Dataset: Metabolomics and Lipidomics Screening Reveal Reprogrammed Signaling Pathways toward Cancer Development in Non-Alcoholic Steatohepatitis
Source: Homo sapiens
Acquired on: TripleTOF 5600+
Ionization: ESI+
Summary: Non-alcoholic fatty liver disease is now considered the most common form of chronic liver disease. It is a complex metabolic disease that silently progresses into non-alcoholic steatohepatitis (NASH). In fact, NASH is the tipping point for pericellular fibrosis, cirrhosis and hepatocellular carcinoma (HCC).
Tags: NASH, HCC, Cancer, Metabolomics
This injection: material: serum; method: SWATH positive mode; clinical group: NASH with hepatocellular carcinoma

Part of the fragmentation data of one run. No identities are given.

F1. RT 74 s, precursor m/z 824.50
#peak_mz	height [%]
158.963	16
226.951	100
242.926	24
294.938	9
327.050	14
352.896	11
362.926	58
408.918	14
420.885	20
422.880	9
430.913	85
436.866	12
446.891	11
488.873	10
498.899	33
504.853	11
544.894	10
556.857	17
566.888	50
572.843	14
612.879	13
624.841	11
634.872	31
680.864	13
682.822	9
692.831	24
702.862	66
708.814	14
748.859	9
760.817	12
770.847	31
776.803	12
806.809	9
816.840	19
818.836	12
822.793	12

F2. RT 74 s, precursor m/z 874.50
#peak_mz	height [%]
158.965	19
226.951	100
242.926	29
313.037	7
327.053	13
352.896	10
362.929	37
378.899	14
408.921	15
420.887	20
430.916	46
446.891	16
476.907	7
488.872	10
498.904	20
544.895	9
556.865	9
566.889	21
582.865	7
612.882	12
624.844	16
634.875	17
680.876	9
692.830	17
702.858	20
718.840	7
748.850	15
760.820	22
770.857	14
816.849	7
828.821	6
838.838	12
850.798	7
854.812	17
862.836	10
864.798	7

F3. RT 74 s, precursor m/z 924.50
#peak_mz	height [%]
158.962	16
226.950	100
242.923	28
327.049	11
362.925	38
378.895	10
420.882	8
430.912	58
446.891	9
498.899	24
566.885	31
634.874	35
640.826	12
692.841	9
702.863	37
708.814	10
760.819	8
766.782	8
770.844	46
776.799	15
786.832	10
828.810	10
838.836	21
844.780	10
900.788	7
901.814	13
902.770	18
904.784	14
905.794	9
906.824	59
907.833	17
909.797	10
912.786	27
914.798	13
918.873	9
922.788	12

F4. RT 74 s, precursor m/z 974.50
#peak_mz	height [%]
158.963	18
226.950	100
242.924	40
327.049	14
362.924	34
378.899	9
430.912	48
446.887	10
498.902	18
556.862	10
566.889	29
634.875	23
692.834	14
702.857	33
760.824	12
770.847	22
816.831	18
828.806	19
838.840	30
844.790	12
896.800	11
906.814	17
952.813	22
954.783	21
956.781	9
958.778	23
959.784	10
963.794	10
964.786	31
965.787	12
966.789	19
967.787	9
968.792	10
969.798	15
970.775	19
972.782	13

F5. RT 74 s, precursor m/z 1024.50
#peak_mz	height [%]
158.962	15
226.951	100
242.925	34
327.052	18
362.928	30
430.911	38
498.900	16
566.884	14
634.881	13
702.865	16
770.849	23
828.801	13
838.836	11
902.773	11
906.829	31
912.794	12
964.793	13
974.822	13
980.775	11
1001.779	11
1003.779	23
1004.789	13
1006.775	20
1007.757	11
1008.804	23
1009.326	15
1010.772	16
1011.786	20
1012.805	20
1014.765	13
1015.803	22
1016.788	14
1019.809	11
1020.806	16
1021.797	14
1022.753	18

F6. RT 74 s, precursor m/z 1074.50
#peak_mz	height [%]
158.965	14
226.951	100
242.926	35
327.050	13
362.927	25
430.917	31
566.895	11
906.821	11
964.809	10
1011.781	10
1050.786	19
1052.773	10
1053.765	15
1054.780	20
1055.776	10
1056.794	13
1057.737	10
1058.773	31
1059.739	11
1060.772	18
1061.780	21
1062.776	17
1063.761	11
1064.766	20
1065.804	16
1066.765	25
1067.786	14
1068.280	10
1068.773	17
1069.776	14
1070.751	21
1071.776	32
1072.766	27

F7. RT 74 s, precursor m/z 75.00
#peak_mz	height [%]
50.015	8
50.987	5
53.002	26
53.036	4
53.992	3
54.000	7
55.052	16
56.967	5
59.048	100
60.042	3
60.054	8
61.027	9
62.024	4
65.035	14
69.043	21
70.063	6
73.065	8

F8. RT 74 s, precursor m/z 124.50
#peak_mz	height [%]
55.054	7
56.049	15
58.064	12
59.048	23
61.027	6
64.015	15
65.036	11
66.016	9
67.053	7
68.981	28
69.067	6
70.064	92
70.979	5
71.068	5
72.081	5
73.064	15
77.037	10
79.055	13
80.947	15
81.030	5
81.068	6
83.049	5
84.079	100
85.081	8
86.991	7
90.976	39
91.053	10
96.080	6
99.040	5
109.009	6
110.008	18
112.008	6
116.070	20
118.087	12
119.089	7
121.028	7

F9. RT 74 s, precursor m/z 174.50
#peak_mz	height [%]
55.054	7
66.018	9
68.982	32
69.984	6
80.945	7
81.070	7
82.944	7
83.034	15
86.992	8
90.975	100
93.069	6
105.068	5
106.949	5
110.006	37
111.007	9
112.006	6
117.067	5
127.023	38
128.022	7
129.034	17
135.113	5
138.053	6
141.084	6
149.023	18
155.079	5
156.073	5
157.086	14
158.964	8
161.095	9
163.036	13
164.921	14
167.108	6
169.095	17
170.097	7
171.098	6
171.142	6

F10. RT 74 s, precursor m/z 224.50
#peak_mz	height [%]
80.946	15
82.943	4
90.975	100
106.948	3
127.022	4
129.038	3
145.101	3
149.023	11
157.102	3
158.964	48
164.921	25
177.060	24
177.128	3
191.073	8
203.143	3
205.159	21
206.162	3
219.175	7
220.184	6

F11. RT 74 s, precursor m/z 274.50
#peak_mz	height [%]
80.948	20
82.944	6
90.977	100
121.028	3
149.023	64
150.026	9
158.965	85
164.922	37
177.064	3
191.078	26
204.958	6
205.088	5
216.923	22
218.922	9
226.952	89
227.954	5
232.904	16

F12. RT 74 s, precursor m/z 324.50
#peak_mz	height [%]
80.948	13
82.946	5
90.976	32
96.922	3
106.950	7
120.004	5
158.964	9
164.920	52
174.938	10
177.060	60
178.062	3
180.894	8
186.911	5
191.076	100
192.079	9
193.037	4
197.931	6
204.956	19
206.956	3
207.048	6
216.923	19
218.917	7
226.951	15
232.905	16
242.923	18
245.060	6
262.912	4
272.947	35
273.945	4
274.942	5
301.141	21
302.145	6
306.861	4
306.977	6
309.211	5
313.036	5

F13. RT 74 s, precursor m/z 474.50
#peak_mz	height [%]
80.947	4
90.975	13
158.962	43
164.918	4
177.059	3
191.075	14
204.955	3
216.921	34
218.919	13
226.950	100
227.951	12
232.903	6
272.943	11
288.919	3
294.937	7
300.892	4
327.051	8
340.928	4
341.013	4
352.895	17
354.892	8
362.924	34
408.915	4
410.856	4
420.884	11
422.878	5
430.911	22
445.115	3
467.102	4

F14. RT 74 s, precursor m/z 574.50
#peak_mz	height [%]
90.974	7
158.963	27
177.061	6
191.076	9
216.922	25
218.919	10
226.950	100
227.954	8
232.903	10
242.926	13
272.945	4
294.938	10
300.894	7
313.035	5
327.050	7
352.897	17
354.893	5
362.926	33
368.880	7
410.852	4
420.885	21
422.882	8
426.840	3
430.914	39
431.918	4
436.868	7
446.888	6
488.866	6
490.867	3
494.824	3
498.901	8
504.855	4
556.857	6
558.858	3
566.888	13
572.845	4

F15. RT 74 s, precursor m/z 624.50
#peak_mz	height [%]
90.974	5
158.963	19
191.076	5
216.922	25
218.919	10
226.950	100
227.953	8
232.900	6
242.923	12
272.943	6
294.937	7
300.894	5
327.050	4
352.895	18
354.894	7
362.925	36
368.879	6
378.898	5
408.917	5
410.854	6
412.854	4
420.883	20
422.882	8
430.912	31
436.867	6
478.843	5
488.871	16
490.867	7
498.899	21
504.851	7
556.855	8
558.850	4
566.888	9
572.840	6
610.177	4
614.820	5

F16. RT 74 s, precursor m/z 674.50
#peak_mz	height [%]
158.962	23
191.074	8
216.920	34
218.917	15
226.950	100
227.953	8
232.895	7
242.924	17
272.942	10
294.936	8
313.035	6
327.049	11
342.866	7
344.862	6
352.897	33
354.893	12
362.925	33
378.900	6
408.918	11
410.854	15
412.850	11
420.883	48
422.882	17
426.836	7
430.913	34
488.871	17
498.900	10
544.891	7
546.829	13
548.827	8
556.857	30
558.853	12
562.807	7
566.889	8
614.814	8
624.845	15

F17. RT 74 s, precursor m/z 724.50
#peak_mz	height [%]
158.962	16
216.922	17
226.950	100
242.923	18
294.938	9
313.036	6
327.050	10
352.895	14
362.926	44
368.873	6
378.901	7
408.920	7
410.854	12
420.883	16
430.913	60
436.862	10
446.882	8
478.837	8
488.871	10
498.901	16
504.858	7
546.825	9
556.856	8
566.887	36
572.843	11
582.860	6
604.797	7
612.877	7
614.813	11
624.846	8
634.872	13
640.826	6
682.801	12
692.830	7
702.863	31
708.810	12

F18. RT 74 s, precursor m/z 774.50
#peak_mz	height [%]
158.964	17
216.923	22
218.921	8
226.951	100
242.926	15
294.940	8
327.051	8
352.899	25
354.895	9
362.927	40
410.858	12
420.886	33
422.883	13
430.915	44
436.866	9
488.874	22
490.870	9
498.903	23
546.828	8
556.862	19
566.894	16
614.818	13
616.812	10
624.849	29
626.843	12
634.880	21
682.809	11
684.804	9
692.833	20
702.860	15
750.794	17
752.789	15
760.823	32
762.818	14
766.777	9
770.853	24

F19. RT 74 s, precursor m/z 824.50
#peak_mz	height [%]
158.962	17
216.921	15
226.950	100
242.925	20
327.051	10
352.896	19
362.924	34
410.853	12
420.883	31
422.882	13
430.912	47
488.871	17
498.900	16
546.825	11
548.827	9
556.858	23
558.854	10
566.888	25
614.813	12
624.844	19
634.875	13
672.777	9
682.799	21
684.800	14
692.830	33
694.832	16
698.781	11
702.863	33
750.791	13
752.787	9
760.819	15
770.848	16
808.763	14
810.744	14
818.778	18
820.773	14

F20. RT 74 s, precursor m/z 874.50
#peak_mz	height [%]
158.963	17
216.922	11
226.951	100
242.925	22
327.051	10
352.898	13
362.927	21
408.918	8
410.856	8
420.885	21
430.913	23
488.874	12
498.898	10
546.828	8
556.862	12
614.814	11
616.809	8
624.843	13
682.801	10
684.797	8
692.832	14
742.755	9
750.793	14
752.796	11
760.823	15
762.814	10
818.782	7
828.809	11
854.783	10
856.757	7
857.785	8
858.773	7
864.796	7
866.774	12
867.798	7
870.767	7

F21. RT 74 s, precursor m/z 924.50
#peak_mz	height [%]
158.962	18
191.075	7
216.923	12
226.950	100
242.924	27
313.034	8
327.049	13
352.895	7
362.924	25
420.881	13
430.912	26
498.901	10
566.888	10
634.875	11
692.832	6
702.862	8
760.806	6
770.848	17
808.752	9
838.844	8
876.729	6
896.788	8
900.769	6
901.806	7
902.757	15
904.774	13
906.824	25
907.793	9
909.779	7
912.784	18
913.768	7
914.740	10
916.760	8
920.750	11
921.765	10
922.768	12

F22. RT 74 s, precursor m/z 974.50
#peak_mz	height [%]
158.963	16
216.922	9
226.951	100
242.926	24
327.054	10
362.927	21
420.881	13
430.914	21
556.857	12
624.847	9
682.806	10
692.837	16
702.864	9
750.786	11
760.821	11
818.772	10
820.783	10
828.811	15
886.769	9
896.798	10
951.751	9
952.756	13
954.745	29
955.772	10
956.749	18
958.760	11
959.762	12
960.757	19
962.725	15
964.783	28
965.774	14
966.784	15
967.769	9
968.767	12
970.753	13
972.746	12

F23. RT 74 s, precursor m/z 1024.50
#peak_mz	height [%]
158.964	16
216.924	10
226.953	100
242.927	30
327.053	11
362.927	17
420.888	9
430.913	16
692.836	8
760.829	11
876.761	9
878.762	8
896.795	9
964.796	8
1000.790	12
1001.755	14
1002.721	26
1003.768	10
1004.713	15
1005.748	9
1007.744	8
1008.741	14
1009.732	10
1010.761	10
1012.718	25
1013.717	10
1014.725	19
1015.744	10
1016.737	21
1017.731	12
1018.726	17
1019.722	8
1020.738	9
1021.753	8
1022.741	32

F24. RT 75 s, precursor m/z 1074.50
#peak_mz	height [%]
158.964	14
216.923	8
226.952	100
242.928	29
327.055	10
362.930	14
430.913	11
964.761	8
1050.719	15
1051.746	12
1052.710	16
1053.719	10
1054.703	22
1055.731	14
1056.706	12
1056.761	8
1057.724	13
1058.718	23
1059.726	16
1060.732	26
1061.738	22
1062.735	21
1063.734	13
1064.734	25
1065.750	12
1066.762	18
1067.250	8
1067.736	16
1068.747	15
1069.741	12
1070.706	16
1070.762	9
1071.736	19
1072.682	10
1072.757	8

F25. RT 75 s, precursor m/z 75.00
#peak_mz	height [%]
50.015	4
51.020	4
53.004	20
53.020	4
53.038	7
55.054	6
56.051	8
58.998	3
59.050	100
60.051	6
60.083	3
61.028	7
62.025	4
67.024	8
69.044	11
70.065	17
72.081	8
73.059	9

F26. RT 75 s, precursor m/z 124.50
#peak_mz	height [%]
55.057	4
56.049	17
58.065	4
59.049	21
64.015	18
65.039	15
66.018	9
67.054	8
68.982	24
69.068	6
70.065	77
71.051	4
72.080	4
73.066	15
77.038	7
79.053	8
80.947	34
81.031	8
81.071	4
82.015	7
82.943	9
84.080	100
85.079	11
86.992	6
90.977	30
91.054	12
93.064	4
101.060	4
107.077	5
109.009	6
110.008	18
114.089	6
116.070	20
118.085	7
121.026	6
121.076	5

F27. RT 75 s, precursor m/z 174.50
#peak_mz	height [%]
55.054	4
66.019	8
68.981	27
70.979	6
73.064	5
77.039	5
80.948	23
81.071	4
82.945	17
83.035	6
86.993	8
90.976	100
93.060	7
105.033	4
106.951	4
107.084	4
110.008	21
111.008	4
120.003	4
127.024	19
128.064	5
129.040	11
130.083	6
138.050	4
142.938	4
145.065	5
149.023	12
152.071	5
155.073	6
156.080	4
157.084	6
158.964	7
164.923	9
169.094	11
170.097	11
171.097	9

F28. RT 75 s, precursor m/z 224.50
#peak_mz	height [%]
80.947	32
82.944	12
90.976	100
96.921	4
106.949	5
149.025	4
158.965	40
164.922	18
177.062	17
191.077	9
203.053	5
205.160	10
219.177	3
220.184	3

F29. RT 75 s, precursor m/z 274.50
#peak_mz	height [%]
80.948	60
82.946	19
90.977	100
96.922	6
120.002	5
121.030	5
149.025	52
150.019	14
158.965	80
164.922	43
177.063	6
191.078	30
205.089	4
206.894	6
208.891	5
216.924	42
218.921	18
222.882	6
226.952	75
227.954	5
232.906	14

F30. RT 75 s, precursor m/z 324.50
#peak_mz	height [%]
80.948	33
82.945	14
90.978	26
96.922	6
106.952	4
120.003	8
148.934	3
150.013	4
158.963	11
164.922	35
174.940	5
177.061	50
180.899	3
191.078	100
192.079	12
204.957	10
206.895	9
207.054	5
208.893	5
216.924	55
218.920	20
222.877	4
226.951	15
232.904	10
237.069	4
242.927	11
262.914	5
272.946	20
301.143	21
302.144	4
306.977	8
